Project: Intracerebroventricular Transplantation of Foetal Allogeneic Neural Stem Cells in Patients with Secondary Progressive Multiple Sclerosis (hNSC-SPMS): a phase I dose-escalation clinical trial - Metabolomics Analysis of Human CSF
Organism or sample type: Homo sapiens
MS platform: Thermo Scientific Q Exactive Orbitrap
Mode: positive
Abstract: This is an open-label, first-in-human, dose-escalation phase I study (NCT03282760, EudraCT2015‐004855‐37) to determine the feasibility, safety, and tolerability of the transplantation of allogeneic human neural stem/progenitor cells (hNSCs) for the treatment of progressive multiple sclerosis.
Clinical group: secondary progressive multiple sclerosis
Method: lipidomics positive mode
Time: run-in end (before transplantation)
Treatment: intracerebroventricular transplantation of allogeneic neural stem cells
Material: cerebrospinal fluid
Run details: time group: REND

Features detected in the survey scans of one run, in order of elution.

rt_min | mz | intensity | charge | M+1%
1.89 | 230.9804 | 2.7e5 | - | -
1.89 | 308.0254 | 2.5e5 | - | -
1.89 | 230.9980 | 2.4e5 | - | -
1.89 | 270.0684 | 1.7e5 | - | -
1.89 | 288.0789 | 1.6e5 | - | -
1.89 | 268.0889 | 1.6e5 | - | -
1.89 | 345.0674 | 1.4e5 | - | -
1.89 | 235.1176 | 1.4e5 | - | -
1.89 | 147.0624 | 1.4e5 | - | -
1.89 | 153.0207 | 1.4e5 | - | -
1.89 | 375.0766 | 1.3e5 | - | -
1.89 | 208.0398 | 1.3e5 | - | -
1.89 | 438.6155 | 1.2e5 | - | -
1.89 | 342.0543 | 9.7e4 | - | -
1.89 | 269.9774 | 9.5e4 | - | -
1.89 | 377.1956 | 8.8e4 | - | -
1.89 | 286.1170 | 8.4e4 | - | -
1.89 | 327.1470 | 7.9e4 | - | -
1.89 | 268.0342 | 7.0e4 | - | -
1.89 | 266.0179 | 6.0e4 | - | -
1.89 | 177.1018 | 5.3e4 | - | -
1.91 | 252.1483 | 2.7e5 | - | -
1.91 | 303.0547 | 2.5e5 | - | -
1.91 | 252.0348 | 2.5e5 | - | -
1.91 | 133.0133 | 2.4e5 | - | -
1.91 | 192.9798 | 2.4e5 | - | -
1.91 | 230.0006 | 2.4e5 | - | -
1.91 | 285.0267 | 2.2e5 | - | -
1.91 | 522.2043 | 2.2e5 | - | -
1.91 | 171.0138 | 2.1e5 | - | -
1.91 | 152.0235 | 2.1e5 | - | -
1.91 | 177.1255 | 2.1e5 | - | -
1.91 | 248.9875 | 2.0e5 | - | -
1.91 | 433.0838 | 1.8e5 | - | -
1.91 | 374.0792 | 1.8e5 | - | -
1.91 | 153.0032 | 1.8e5 | - | -
1.91 | 253.9963 | 1.6e5 | - | -
1.91 | 134.6395 | 1.6e5 | - | -
1.91 | 289.0761 | 1.5e5 | - | -
1.91 | 170.0341 | 1.5e5 | - | -
1.91 | 253.0165 | 1.5e5 | - | -
1.91 | 194.0298 | 1.4e5 | - | -
1.91 | 536.2202 | 1.3e5 | - | -
1.91 | 327.0565 | 1.3e5 | - | -
1.91 | 286.0090 | 1.3e5 | - | -
1.91 | 329.0353 | 1.2e5 | - | -
1.91 | 343.0137 | 1.2e5 | - | -
1.91 | 538.1968 | 1.2e5 | - | -
1.91 | 178.4758 | 1.1e5 | - | -
1.91 | 255.1075 | 9.4e4 | - | -
1.91 | 247.0114 | 8.9e4 | - | -
1.91 | 401.1664 | 8.9e4 | - | -
1.91 | 597.1148 | 7.5e4 | - | -
1.91 | 194.0473 | 7.5e4 | - | -
1.91 | 345.1012 | 7.0e4 | - | -
1.91 | 248.9814 | 6.9e4 | - | -
1.91 | 274.2737 | 5.9e4 | - | -
1.93 | 238.0781 | 2.2e5 | - | -
1.93 | 324.9860 | 1.4e5 | - | -
1.93 | 159.0326 | 1.1e5 | - | -
1.93 | 462.8550 | 1.0e5 | - | -
1.93 | 438.3791 | 9.4e4 | - | -
1.93 | 418.2218 | 6.8e4 | - | -
1.93 | 168.1019 | 6.6e4 | - | -
1.95 | 709.1474 | 2.6e5 | 1 | 49
1.95 | 746.2195 | 2.5e5 | 1 | 59
1.95 | 526.4317 | 7.9e4 | - | -
1.95 | 357.2998 | 7.9e4 | - | -
1.95 | 249.9842 | 7.4e4 | - | -
1.95 | 177.0796 | 4.3e4 | - | -
1.97 | 547.1178 | 2.9e5 | - | -
1.97 | 360.0272 | 2.8e5 | - | -
1.97 | 561.0968 | 2.8e5 | 1 | 40
1.97 | 382.0435 | 2.1e5 | - | -
1.97 | 606.1797 | 1.9e5 | - | -
1.97 | 449.0965 | 1.7e5 | 1 | 35
1.97 | 361.0067 | 1.2e5 | - | -
1.97 | 419.0849 | 1.0e5 | - | -
1.97 | 583.0808 | 8.5e4 | - | -
1.97 | 564.0919 | 6.4e4 | - | -
1.99 | 491.1253 | 1.6e5 | - | -
1.99 | 239.0759 | 1.5e5 | - | -
1.99 | 471.0595 | 1.4e5 | - | -
1.99 | 671.1993 | 1.2e5 | - | -
1.99 | 635.1283 | 1.1e5 | - | -
1.99 | 607.1757 | 1.0e5 | - | -
1.99 | 167.1541 | 5.6e4 | - | -
1.99 | 263.1336 | 5.2e4 | - | -
2.01 | 531.2741 | 2.0e5 | - | -
2.01 | 466.1042 | 1.5e5 | - | -
2.01 | 595.1368 | 1.5e5 | - | -
2.01 | 597.1343 | 5.0e4 | - | -
2.04 | 228.1594 | 6.5e4 | - | -
2.06 | 416.2152 | 5.9e4 | - | -
2.06 | 329.0066 | 5.2e4 | - | -
2.08 | 563.0897 | 1.7e5 | - | -
2.08 | 596.1352 | 6.7e4 | - | -
2.08 | 496.4200 | 6.6e4 | - | -
2.10 | 387.3097 | 2.3e5 | - | -
2.10 | 542.1019 | 9.6e4 | - | -
2.10 | 244.1026 | 6.7e4 | - | -
2.10 | 139.1227 | 5.8e4 | - | -
2.12 | 341.3049 | 8.3e4 | - | -
2.12 | 339.0378 | 6.9e4 | - | -
2.14 | 724.4081 | 2.6e5 | - | -
2.14 | 573.1473 | 1.9e5 | - | -
2.14 | 597.1145 | 1.2e5 | - | -
2.14 | 419.1219 | 7.4e4 | - | -
2.14 | 208.0266 | 5.5e4 | - | -
2.14 | 332.1192 | 5.5e4 | - | -
2.14 | 283.0385 | 5.2e4 | - | -
2.16 | 536.1653 | 2.6e5 | - | -
2.16 | 612.2162 | 2.2e5 | - | -
2.16 | 250.0552 | 2.1e5 | - | -
2.16 | 308.0253 | 1.8e5 | - | -
2.16 | 478.3879 | 1.8e5 | - | -
2.16 | 393.2903 | 1.6e5 | - | -
2.16 | 191.0001 | 1.6e5 | - | -
2.16 | 372.3028 | 1.5e5 | - | -
2.16 | 370.3545 | 1.4e5 | - | -
2.16 | 563.1647 | 1.3e5 | - | -
2.16 | 267.9977 | 1.3e5 | - | -
2.16 | 286.9887 | 1.2e5 | - | -
2.16 | 148.0650 | 1.1e5 | - | -
2.16 | 341.0055 | 9.0e4 | - | -
2.16 | 336.3259 | 9.0e4 | - | -
2.16 | 408.1165 | 8.3e4 | - | -
2.16 | 301.0654 | 7.0e4 | - | -
2.16 | 223.1562 | 6.9e4 | - | -
2.16 | 269.9772 | 6.3e4 | - | -
2.16 | 286.0089 | 5.8e4 | - | -
2.16 | 270.9747 | 5.6e4 | - | -
2.16 | 244.1334 | 4.8e4 | - | -
2.18 | 554.5433 | 2.5e5 | - | -
2.18 | 449.3361 | 2.3e5 | - | -
2.18 | 619.1395 | 1.5e5 | - | -
2.18 | 554.8170 | 1.1e5 | - | -
2.18 | 820.2366 | 8.7e4 | - | -
2.18 | 435.2565 | 8.4e4 | - | -
2.18 | 611.2392 | 8.3e4 | - | -
2.18 | 325.0219 | 7.7e4 | - | -
2.18 | 452.3940 | 7.4e4 | - | -
2.18 | 371.9024 | 7.1e4 | - | -
2.18 | 250.9670 | 6.0e4 | - | -
2.20 | 475.0021 | 2.8e5 | - | -
2.20 | 655.1940 | 2.7e5 | - | -
2.20 | 580.1048 | 1.9e5 | - | -
2.20 | 553.8176 | 1.6e5 | - | -
2.20 | 507.0650 | 1.6e5 | - | -
2.20 | 564.0738 | 1.4e5 | - | -
2.20 | 491.0352 | 1.4e5 | - | -
2.20 | 657.1929 | 1.3e5 | - | -
2.20 | 610.2384 | 1.1e5 | - | -
2.20 | 286.1000 | 9.1e4 | - | -
2.20 | 140.9854 | 5.8e4 | - | -
2.22 | 354.2841 | 1.5e5 | - | -
2.22 | 572.1486 | 1.2e5 | - | -
2.22 | 269.2106 | 6.7e4 | - | -
2.22 | 211.1437 | 4.8e4 | - | -
2.24 | 685.1867 | 2.5e5 | - | -
2.24 | 695.1378 | 8.0e4 | - | -
2.24 | 283.2629 | 7.5e4 | - | -
2.24 | 598.1145 | 6.5e4 | - | -
2.24 | 158.0121 | 5.7e4 | - | -
2.26 | 311.0975 | 1.1e5 | - | -
2.26 | 644.1884 | 1.1e5 | - | -
2.26 | 436.3423 | 4.7e4 | - | -
2.28 | 498.1668 | 2.2e5 | - | -
2.28 | 545.0794 | 1.9e5 | - | -
2.28 | 522.2041 | 1.9e5 | - | -
2.28 | 181.0709 | 1.8e5 | - | -
2.28 | 239.0758 | 1.8e5 | - | -
2.28 | 523.2050 | 1.1e5 | - | -
2.28 | 374.0795 | 1.1e5 | - | -
2.28 | 711.1438 | 1.0e5 | - | -
2.28 | 163.0602 | 9.1e4 | - | -
2.28 | 489.0553 | 7.6e4 | - | -
2.30 | 360.3234 | 9.2e4 | - | -
2.32 | 462.1467 | 2.8e5 | - | -
2.32 | 947.2338 | 2.5e5 | 1 | 86
2.32 | 382.0435 | 2.4e5 | 1 | 27
2.32 | 567.1167 | 2.2e5 | - | -
2.32 | 419.0852 | 1.8e5 | - | -
2.32 | 491.1251 | 1.7e5 | - | -
2.32 | 607.1751 | 1.7e5 | - | -
2.32 | 616.1203 | 1.4e5 | - | -
2.32 | 361.0068 | 9.2e4 | - | -
2.32 | 450.1652 | 8.3e4 | - | -
2.32 | 363.2528 | 6.0e4 | - | -
2.32 | 416.2148 | 5.1e4 | - | -
2.34 | 695.0938 | 2.6e5 | 1 | 58
2.34 | 606.1795 | 2.5e5 | - | -
2.34 | 432.0682 | 2.2e5 | - | -
2.34 | 344.9763 | 2.0e5 | - | -
2.34 | 475.1849 | 2.0e5 | - | -
2.34 | 357.0495 | 1.9e5 | - | -
2.34 | 433.0478 | 1.8e5 | - | -
2.34 | 627.1610 | 1.7e5 | - | -
2.34 | 433.0837 | 1.3e5 | - | -
2.34 | 526.1384 | 1.3e5 | - | -
2.34 | 655.1020 | 1.3e5 | - | -
2.34 | 433.0654 | 1.2e5 | - | -
2.34 | 710.1465 | 1.0e5 | - | -
2.34 | 415.3409 | 1.0e5 | - | -
2.34 | 969.2099 | 8.7e4 | - | -
2.34 | 586.1479 | 8.0e4 | - | -
2.34 | 731.1652 | 5.4e4 | - | -
2.34 | 461.1326 | 5.1e4 | - | -
2.34 | 241.2161 | 4.1e4 | - | -
2.36 | 209.0112 | 7.1e4 | - | -
2.38 | 243.0709 | 2.6e5 | - | -
2.38 | 627.7613 | 1.5e5 | - | -
2.38 | 628.6398 | 1.3e5 | - | -
2.38 | 684.2571 | 1.2e5 | - | -
2.38 | 698.2733 | 1.1e5 | - | -
2.38 | 628.7620 | 1.1e5 | - | -
2.38 | 265.0892 | 8.6e4 | - | -
2.40 | 781.1882 | 1.5e5 | - | -
2.40 | 782.1894 | 1.4e5 | - | -
2.40 | 173.1285 | 7.1e4 | - | -
2.45 | 310.3103 | 1.6e5 | - | -
2.45 | 820.2387 | 1.1e5 | - | -
2.45 | 381.2973 | 1.1e5 | - | -
2.47 | 619.0969 | 6.5e4 | - | -
2.47 | 341.3050 | 6.4e4 | - | -
2.47 | 599.1120 | 4.7e4 | - | -
2.47 | 584.2054 | 3.8e4 | - | -
2.47 | 598.2000 | 3.3e4 | - | -
2.49 | 596.2229 | 2.4e5 | 1 | 50
2.49 | 563.1644 | 6.4e4 | - | -
2.49 | 655.1676 | 6.2e4 | - | -
2.49 | 290.2685 | 2.8e4 | - | -
2.51 | 507.1566 | 1.8e5 | 1 | 32
2.51 | 505.1051 | 1.8e5 | - | -
2.51 | 447.3464 | 1.6e5 | 1 | 36
2.51 | 580.1965 | 1.1e5 | - | -
2.51 | 695.1380 | 8.4e4 | - | -
2.51 | 581.1927 | 5.6e4 | - | -
2.51 | 238.0784 | 4.8e4 | - | -
2.53 | 673.1964 | 2.7e5 | 1 | 36
2.53 | 716.2281 | 2.4e5 | 1 | 63
2.53 | 436.3419 | 2.0e5 | 1 | 29
2.53 | 579.1959 | 1.8e5 | - | -
2.53 | 651.1021 | 1.5e5 | - | -
2.53 | 491.0347 | 1.5e5 | - | -
2.53 | 507.0663 | 1.5e5 | - | -
2.53 | 492.4048 | 1.1e5 | - | -
2.53 | 261.1483 | 1.0e5 | - | -
2.53 | 840.1559 | 9.5e4 | 1 | 62
2.53 | 581.1025 | 9.5e4 | - | -
2.53 | 803.5418 | 8.8e4 | - | -
2.53 | 454.2926 | 6.3e4 | - | -
2.53 | 464.3729 | 5.3e4 | - | -
2.53 | 639.1606 | 5.3e4 | - | -
2.53 | 336.3259 | 4.8e4 | - | -
2.53 | 187.1442 | 4.2e4 | - | -
2.53 | 190.0498 | 4.1e4 | - | -
2.53 | 406.1379 | 4.0e4 | - | -
2.53 | 495.2698 | 3.6e4 | - | -
2.53 | 337.0750 | 3.4e4 | - | -
2.53 | 273.1673 | 3.2e4 | - | -
2.53 | 154.0975 | 3.0e4 | - | -
2.55 | 429.2400 | 1.6e5 | 1 | 33
2.55 | 772.2902 | 8.3e4 | - | -
2.55 | 259.1903 | 8.2e4 | - | -
2.59 | 893.2533 | 4.7e4 | 1 | 86
2.59 | 853.2289 | 3.4e4 | - | -
2.61 | 508.1903 | 5.9e4 | - | -
2.61 | 262.9817 | 5.8e4 | - | -
2.61 | 329.0069 | 4.8e4 | - | -
2.64 | 688.1603 | 2.8e5 | 1 | 67
2.64 | 312.3261 | 5.5e4 | - | -
2.64 | 729.1870 | 4.5e4 | - | -
2.64 | 420.3321 | 3.7e4 | - | -
2.66 | 360.3236 | 2.1e5 | 1 | 22
2.66 | 669.1541 | 1.3e5 | 1 | 58
2.66 | 321.3154 | 9.0e4 | - | -
2.66 | 647.1649 | 7.9e4 | - | -
2.66 | 396.3946 | 3.7e4 | - | -
2.66 | 344.9849 | 2.9e4 | - | -
2.66 | 157.0973 | 2.2e4 | - | -
2.68 | 230.1752 | 1.9e4 | - | -
2.70 | 781.1890 | 1.7e5 | 1 | 69
2.70 | 419.3155 | 1.5e5 | 1 | 27
2.70 | 412.0936 | 4.5e4 | - | -
2.70 | 247.1665 | 3.5e4 | - | -
2.70 | 399.3468 | 2.6e4 | - | -
2.70 | 389.0154 | 2.4e4 | - | -
2.70 | 727.1433 | 2.4e4 | - | -
2.70 | 477.3686 | 2.2e4 | - | -
2.72 | 780.1899 | 1.4e5 | - | -
2.72 | 368.4251 | 4.5e4 | - | -
2.72 | 521.1836 | 4.3e4 | - | -
2.72 | 223.1442 | 1.9e4 | - | -
2.74 | 614.1644 | 4.0e4 | - | -
2.74 | 250.1778 | 2.0e4 | - | -
2.77 | 366.3733 | 1.2e5 | 1 | 23
2.77 | 803.2066 | 6.5e4 | 1 | 72
2.77 | 745.1533 | 4.9e4 | 1 | 71
2.77 | 433.3315 | 4.4e4 | - | -
2.77 | 432.2370 | 1.9e4 | - | -
2.77 | 285.2425 | 1.7e4 | - | -
2.79 | 767.1354 | 3.7e4 | - | -
2.79 | 768.1361 | 2.9e4 | - | -
2.79 | 206.1752 | 2.7e4 | - | -
2.79 | 474.2681 | 2.2e4 | - | -
2.81 | 891.2775 | 2.5e5 | 1 | 76
2.81 | 716.2290 | 2.0e5 | 1 | 63
2.81 | 850.2509 | 1.8e5 | 1 | 74
2.81 | 757.2555 | 1.2e5 | 1 | 71
2.81 | 184.1333 | 1.9e4 | - | -
2.81 | 424.2173 | 1.6e4 | - | -
2.83 | 912.1968 | 5.4e4 | - | -
2.83 | 953.2234 | 5.2e4 | 1 | 95
2.83 | 913.1975 | 5.2e4 | 1 | 84
2.83 | 340.3577 | 3.7e4 | - | -
2.83 | 172.0969 | 1.9e4 | - | -
2.85 | 447.3470 | 1.9e5 | 1 | 35
2.85 | 473.2648 | 6.1e4 | - | -
2.85 | 505.4001 | 5.9e4 | - | -
2.85 | 469.3290 | 3.5e4 | - | -
2.85 | 183.1130 | 2.0e4 | - | -
2.87 | 519.3436 | 2.4e4 | - | -
2.87 | 688.1857 | 2.2e4 | - | -
2.87 | 226.1439 | 1.9e4 | - | -
2.90 | 685.1856 | 4.6e4 | - | -
2.90 | 425.3630 | 2.5e4 | - | -
2.90 | 461.3623 | 2.4e4 | - | -
2.90 | 226.1093 | 2.1e4 | - | -
2.90 | 208.1335 | 1.7e4 | - | -
2.92 | 244.1032 | 6.0e4 | - | -
2.92 | 707.1692 | 3.7e4 | - | -
2.92 | 655.1945 | 3.2e4 | - | -
2.92 | 597.1351 | 3.0e4 | - | -
2.92 | 459.2854 | 2.6e4 | - | -
2.94 | 721.5068 | 2.5e5 | 1 | 53
2.94 | 663.4537 | 2.0e5 | - | -
2.94 | 195.0542 | 3.1e4 | - | -
2.94 | 368.0715 | 2.4e4 | - | -
2.94 | 258.1016 | 1.5e4 | - | -
2.96 | 610.1842 | 2.2e4 | - | -
2.96 | 277.0083 | 1.9e4 | - | -
2.98 | 221.1235 | 2.4e5 | 1 | 11
2.98 | 142.0350 | 5.9e4 | - | -
2.98 | 551.6325 | 2.2e4 | - | -
2.98 | 202.0562 | 1.8e4 | - | -
3.00 | 199.9992 | 2.0e5 | - | -
3.00 | 326.0937 | 1.1e5 | - | -
3.00 | 158.0127 | 8.2e4 | - | -
3.00 | 367.0703 | 6.5e4 | - | -
3.00 | 179.0765 | 5.5e4 | - | -
3.00 | 201.0973 | 4.9e4 | - | -
3.00 | 394.3462 | 4.5e4 | - | -
3.00 | 176.9831 | 3.7e4 | - | -
3.00 | 222.0051 | 3.5e4 | - | -
3.00 | 227.1060 | 3.3e4 | - | -
3.00 | 206.0276 | 2.8e4 | - | -
3.00 | 183.0112 | 2.7e4 | - | -
3.00 | 305.0750 | 2.5e4 | - | -
3.00 | 166.0516 | 2.5e4 | - | -
3.00 | 186.0857 | 2.3e4 | - | -
3.00 | 361.0415 | 2.2e4 | - | -
3.00 | 222.0553 | 2.0e4 | - | -
3.00 | 462.2939 | 1.7e4 | - | -
3.03 | 205.1106 | 2.1e5 | - | -
3.03 | 204.1139 | 1.5e5 | 1 | 18
3.03 | 201.0630 | 6.4e4 | - | -
3.03 | 202.1289 | 3.6e4 | - | -
3.03 | 304.0789 | 3.0e4 | - | -
3.03 | 198.9892 | 3.0e4 | - | -
3.03 | 219.1442 | 2.8e4 | - | -
3.03 | 325.0233 | 2.8e4 | - | -
3.03 | 180.9785 | 2.8e4 | - | -
3.03 | 282.0137 | 2.5e4 | - | -
3.03 | 363.0988 | 2.2e4 | - | -
3.03 | 348.1235 | 1.9e4 | - | -
3.05 | 760.5848 | 8.9e4 | - | -
3.05 | 200.0959 | 5.2e4 | - | -
3.05 | 260.0808 | 4.7e4 | - | -
3.05 | 279.1118 | 4.6e4 | - | -
3.05 | 362.1042 | 3.9e4 | - | -
3.05 | 303.1140 | 3.8e4 | - | -
3.05 | 203.0767 | 3.2e4 | - | -
3.05 | 328.0909 | 3.1e4 | - | -
3.05 | 228.0828 | 2.5e4 | - | -
3.05 | 317.0223 | 2.3e4 | - | -
3.05 | 162.0666 | 2.2e4 | - | -
3.07 | 241.0360 | 7.5e4 | - | -
3.07 | 327.0950 | 3.4e4 | - | -
3.07 | 160.0168 | 3.2e4 | - | -
3.07 | 284.0466 | 2.8e4 | - | -
3.07 | 240.9864 | 2.4e4 | - | -
3.07 | 163.0636 | 2.3e4 | - | -
3.07 | 242.0894 | 1.9e4 | - | -
3.07 | 474.2686 | 1.7e4 | - | -
3.09 | 342.0713 | 8.4e4 | - | -
3.09 | 200.9967 | 5.4e4 | - | -
3.09 | 199.0756 | 4.2e4 | - | -
3.09 | 258.9977 | 2.6e4 | - | -
3.09 | 358.0490 | 1.9e4 | - | -
